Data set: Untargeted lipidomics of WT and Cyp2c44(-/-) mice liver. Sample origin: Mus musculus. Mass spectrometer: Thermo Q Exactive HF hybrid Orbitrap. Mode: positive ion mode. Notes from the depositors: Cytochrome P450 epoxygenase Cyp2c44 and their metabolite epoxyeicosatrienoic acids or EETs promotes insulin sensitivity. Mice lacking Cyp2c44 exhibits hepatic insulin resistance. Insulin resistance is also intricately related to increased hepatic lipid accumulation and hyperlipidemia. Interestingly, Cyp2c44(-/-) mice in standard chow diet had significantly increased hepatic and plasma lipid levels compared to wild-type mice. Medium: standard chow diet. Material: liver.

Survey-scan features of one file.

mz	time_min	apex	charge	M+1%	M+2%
628.538	9.11	1.5e6	-	-	-
766.539	9.11	1.4e6	-	-	-
986.767	9.11	1.4e6	1	68	-
588.570	9.11	1.3e6	-	-	-
946.770	9.11	1.3e6	1	76	-
970.769	9.11	1.1e6	1	67	-
1208.809	9.11	1.0e6	1	77	-
927.748	9.11	9.7e5	-	-	-
730.575	9.12	8.6e6	1	52	20
904.761	9.12	7.6e6	1	68	-
361.274	9.12	3.9e6	-	-	-
202.216	9.12	3.5e6	1	20	-
770.646	9.12	3.5e6	1	49	-
930.779	9.12	3.4e6	1	70	-
1517.417	9.12	3.2e6	1	135	95
718.613	9.12	3.2e6	1	63	-
952.759	9.12	3.2e6	1	56	-
738.625	9.12	3.1e6	-	-	-
792.782	9.12	2.7e6	1	44	-
1309.117	9.12	2.6e6	-	-	-
620.562	9.12	2.6e6	-	-	-
287.237	9.12	2.5e6	-	-	-
700.590	9.12	2.5e6	1	48	-
629.552	9.12	2.3e6	1	55	-
627.536	9.12	2.1e6	-	-	-
567.476	9.12	2.0e6	1	45	-
756.593	9.12	1.9e6	1	51	-
922.768	9.12	1.9e6	1	34	-
878.744	9.12	1.8e6	1	45	-
929.765	9.12	1.5e6	-	-	-
204.158	9.12	1.4e6	-	-	-
752.639	9.12	1.3e6	-	-	-
204.164	9.12	1.2e6	-	-	-
283.205	9.12	1.2e6	-	-	-
876.729	9.12	1.1e6	-	-	-
762.773	9.12	9.9e5	-	-	-
948.785	9.12	9.9e5	-	-	-
904.679	9.12	9.8e5	-	-	-
378.212	9.12	9.4e5	-	-	-
643.487	9.12	9.3e5	-	-	-
